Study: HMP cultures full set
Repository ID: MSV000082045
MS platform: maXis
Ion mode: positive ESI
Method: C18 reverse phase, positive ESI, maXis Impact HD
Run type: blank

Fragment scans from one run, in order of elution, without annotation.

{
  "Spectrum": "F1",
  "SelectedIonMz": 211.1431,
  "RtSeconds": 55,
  "data": [[86.100, 8], [98.056, 9], [99.064, 9], [114.088, 13], [122.099, 10], [125.984, 17], [127.085, 7], [128.086, 7], [138.126, 8], [139.035, 8], [140.099, 8], [140.141, 7], [170.968, 6], [171.001, 6], [180.897, 7], [183.145, 21], [187.103, 8], [211.141, 100]]
}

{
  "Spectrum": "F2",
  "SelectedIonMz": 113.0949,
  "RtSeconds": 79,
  "data": [[84.953, 6], [95.085, 53], [96.083, 11], [100.938, 10], [113.096, 100]]
}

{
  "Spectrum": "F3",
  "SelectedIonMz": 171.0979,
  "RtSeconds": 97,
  "data": [[78.001, 9], [84.958, 22], [88.903, 4], [98.095, 8], [125.062, 5], [147.050, 7], [155.975, 5], [171.099, 100]]
}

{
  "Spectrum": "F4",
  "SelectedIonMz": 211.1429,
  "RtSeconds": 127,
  "data": [[79.021, 5], [87.097, 6], [88.906, 5], [99.061, 5], [114.090, 12], [126.090, 13], [149.060, 7], [154.070, 9], [155.154, 5], [164.104, 6], [183.151, 7], [186.972, 6], [211.146, 100]]
}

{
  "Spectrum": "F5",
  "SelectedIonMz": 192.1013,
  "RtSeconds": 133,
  "data": [[116.926, 9], [134.060, 8], [148.065, 4], [149.103, 8], [149.940, 8], [150.091, 5], [159.053, 10], [160.033, 10], [181.063, 6], [186.991, 9], [192.100, 100]]
}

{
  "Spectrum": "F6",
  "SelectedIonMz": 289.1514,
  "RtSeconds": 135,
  "data": [[108.030, 6], [160.905, 5], [182.997, 3], [195.021, 3], [202.960, 4], [204.097, 26], [206.089, 4], [207.001, 4], [219.004, 4], [233.079, 5], [255.000, 4], [289.151, 100]]
}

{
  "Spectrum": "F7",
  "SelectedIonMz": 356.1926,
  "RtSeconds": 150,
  "data": [[109.026, 5], [123.092, 6], [136.005, 6], [181.980, 6], [188.065, 10], [194.118, 5], [198.928, 4], [202.989, 5], [231.912, 5], [244.112, 5], [245.120, 5], [271.137, 27], [289.103, 5], [299.122, 4], [335.073, 5], [347.722, 7], [354.065, 4], [356.193, 100]]
}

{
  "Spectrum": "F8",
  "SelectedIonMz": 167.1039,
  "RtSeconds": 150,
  "data": [[80.944, 6], [81.070, 6], [84.958, 23], [125.985, 15], [131.105, 6], [140.085, 7], [149.101, 6], [167.103, 100]]
}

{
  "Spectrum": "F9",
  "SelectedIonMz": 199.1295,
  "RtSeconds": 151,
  "data": [[84.960, 3], [102.973, 6], [115.953, 5], [127.037, 2], [135.061, 6], [156.982, 4], [170.077, 2], [170.135, 4], [174.974, 8], [189.019, 3], [195.054, 2], [197.129, 5], [199.131, 100]]
}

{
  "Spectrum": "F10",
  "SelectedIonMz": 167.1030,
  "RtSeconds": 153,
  "data": [[84.957, 56], [98.059, 11], [125.985, 45], [139.124, 19], [148.073, 8], [149.046, 14], [150.073, 10], [154.046, 18], [155.053, 4], [162.006, 8], [167.102, 100]]
}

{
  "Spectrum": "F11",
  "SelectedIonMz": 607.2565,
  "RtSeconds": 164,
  "data": [[101.071, 9], [189.013, 8], [209.013, 7], [221.083, 9], [239.152, 8], [274.087, 8], [283.061, 8], [338.185, 9], [371.354, 9], [394.921, 8], [410.150, 8], [417.180, 9], [434.236, 10], [441.753, 8], [482.943, 9], [485.076, 8], [490.761, 12], [607.252, 100]]
}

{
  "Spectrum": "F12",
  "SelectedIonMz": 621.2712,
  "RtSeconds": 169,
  "data": [[86.058, 6], [152.118, 6], [169.068, 6], [225.934, 7], [267.103, 6], [287.792, 8], [289.103, 7], [291.097, 6], [362.044, 6], [367.857, 8], [385.125, 8], [447.492, 6], [454.779, 6], [507.502, 7], [540.000, 9], [555.026, 9], [582.815, 7], [621.270, 100]]
}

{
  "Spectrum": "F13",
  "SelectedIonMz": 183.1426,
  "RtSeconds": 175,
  "data": [[81.066, 33], [88.931, 19], [97.966, 32], [98.060, 34], [111.013, 25], [111.041, 15], [113.962, 77], [115.941, 18], [122.957, 26], [136.951, 24], [141.959, 69], [143.955, 21], [156.150, 32], [157.136, 40], [159.966, 100], [160.064, 30], [169.057, 32]]
}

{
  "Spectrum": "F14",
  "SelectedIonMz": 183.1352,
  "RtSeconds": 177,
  "data": [[84.045, 8], [101.079, 6], [113.960, 9], [118.941, 6], [130.968, 11], [142.962, 8], [143.073, 6], [148.965, 6], [151.064, 6], [154.141, 8], [155.117, 8], [155.971, 7], [156.132, 13], [158.952, 6], [158.972, 9], [160.049, 10], [169.058, 9], [183.135, 100]]
}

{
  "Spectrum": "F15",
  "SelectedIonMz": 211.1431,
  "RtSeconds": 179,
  "data": [[86.098, 23], [98.057, 12], [112.986, 6], [114.091, 9], [137.089, 5], [138.132, 6], [154.071, 12], [155.071, 6], [155.152, 5], [164.090, 8], [167.122, 6], [170.098, 7], [183.153, 5], [198.992, 5], [211.141, 100]]
}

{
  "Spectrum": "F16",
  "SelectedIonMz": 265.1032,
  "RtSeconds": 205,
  "data": [[144.983, 8], [165.995, 6], [176.933, 9], [177.011, 8], [182.012, 11], [189.023, 6], [225.043, 5], [239.946, 9], [265.103, 100]]
}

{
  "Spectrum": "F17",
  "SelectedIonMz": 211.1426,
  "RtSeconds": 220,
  "data": [[86.095, 6], [98.073, 10], [114.100, 6], [123.092, 7], [125.986, 5], [138.128, 8], [146.994, 6], [154.073, 13], [158.973, 9], [168.141, 8], [178.063, 9], [183.152, 6], [187.114, 6], [192.061, 10], [193.145, 9], [211.141, 100]]
}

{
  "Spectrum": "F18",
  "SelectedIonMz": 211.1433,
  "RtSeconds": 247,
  "data": [[84.957, 17], [86.096, 26], [90.901, 6], [97.988, 7], [98.063, 9], [126.077, 10], [135.091, 7], [137.071, 8], [140.141, 8], [158.913, 10], [161.013, 9], [166.126, 6], [167.000, 7], [181.025, 10], [193.015, 6], [193.075, 5], [211.141, 100]]
}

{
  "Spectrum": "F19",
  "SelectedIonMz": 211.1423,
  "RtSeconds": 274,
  "data": [[84.958, 65], [86.096, 43], [98.059, 63], [114.088, 82], [127.966, 57], [128.975, 33], [129.970, 41], [135.945, 43], [138.125, 80], [147.993, 51], [155.156, 37], [171.038, 43], [172.171, 47], [183.153, 100], [187.075, 63], [191.041, 51], [205.999, 51]]
}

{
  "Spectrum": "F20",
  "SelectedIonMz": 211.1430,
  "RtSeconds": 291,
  "data": [[86.095, 23], [114.091, 17], [126.126, 7], [131.930, 8], [132.070, 8], [132.957, 9], [138.138, 11], [152.949, 7], [154.075, 12], [155.082, 7], [165.103, 7], [166.122, 8], [169.076, 7], [171.108, 6], [183.150, 7], [185.169, 8], [194.908, 13], [211.141, 100]]
}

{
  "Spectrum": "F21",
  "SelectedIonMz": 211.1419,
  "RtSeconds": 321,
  "data": [[80.059, 16], [84.958, 13], [87.099, 13], [127.083, 13], [144.049, 15], [146.993, 6], [149.939, 7], [152.987, 8], [153.066, 12], [180.057, 12], [183.133, 14], [193.078, 15], [211.145, 100]]
}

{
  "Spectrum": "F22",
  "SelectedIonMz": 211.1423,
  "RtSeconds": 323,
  "data": [[86.097, 44], [90.903, 9], [98.053, 14], [112.933, 12], [114.970, 14], [151.005, 7], [155.118, 14], [164.094, 11], [168.070, 15], [179.028, 7], [181.100, 13], [196.028, 10], [211.146, 100]]
}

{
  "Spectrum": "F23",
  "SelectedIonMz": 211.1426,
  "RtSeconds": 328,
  "data": [[86.093, 42], [98.062, 20], [101.949, 7], [134.973, 7], [149.000, 8], [153.065, 7], [163.005, 16], [171.106, 14], [175.164, 11], [175.952, 12], [183.141, 15], [187.983, 8], [189.008, 8], [211.139, 100]]
}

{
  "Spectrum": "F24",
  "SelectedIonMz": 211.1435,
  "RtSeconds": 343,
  "data": [[84.961, 12], [86.099, 21], [124.988, 5], [163.067, 11], [203.997, 5], [211.146, 100]]
}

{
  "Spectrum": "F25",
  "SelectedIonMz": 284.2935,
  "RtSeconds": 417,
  "data": [[100.069, 14], [102.091, 15], [113.060, 16], [137.103, 17], [176.120, 11], [180.107, 10], [192.073, 14], [213.887, 9], [235.870, 10], [236.874, 10], [259.900, 6], [261.896, 25], [262.887, 17], [268.856, 12], [279.908, 12], [284.297, 100]]
}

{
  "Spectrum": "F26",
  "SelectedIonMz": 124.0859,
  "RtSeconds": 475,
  "data": [[84.054, 7], [107.061, 4], [116.970, 4], [124.084, 100]]
}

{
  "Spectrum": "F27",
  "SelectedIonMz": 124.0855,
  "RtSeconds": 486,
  "data": [[83.059, 8], [107.066, 3], [115.966, 2], [116.971, 2], [124.086, 100]]
}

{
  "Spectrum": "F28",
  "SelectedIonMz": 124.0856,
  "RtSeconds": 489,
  "data": [[83.057, 3], [84.053, 2], [108.067, 2], [112.954, 1], [124.086, 100]]
}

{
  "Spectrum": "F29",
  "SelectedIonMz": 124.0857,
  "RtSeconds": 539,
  "data": [[83.059, 3], [84.040, 1], [93.052, 1], [106.075, 1], [116.971, 1], [124.086, 100]]
}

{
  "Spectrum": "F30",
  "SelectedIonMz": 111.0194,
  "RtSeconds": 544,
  "data": [[78.999, 38], [83.994, 13], [88.003, 38], [89.000, 24], [91.004, 15], [94.028, 16], [97.008, 100], [102.955, 22], [105.988, 13], [109.017, 23]]
}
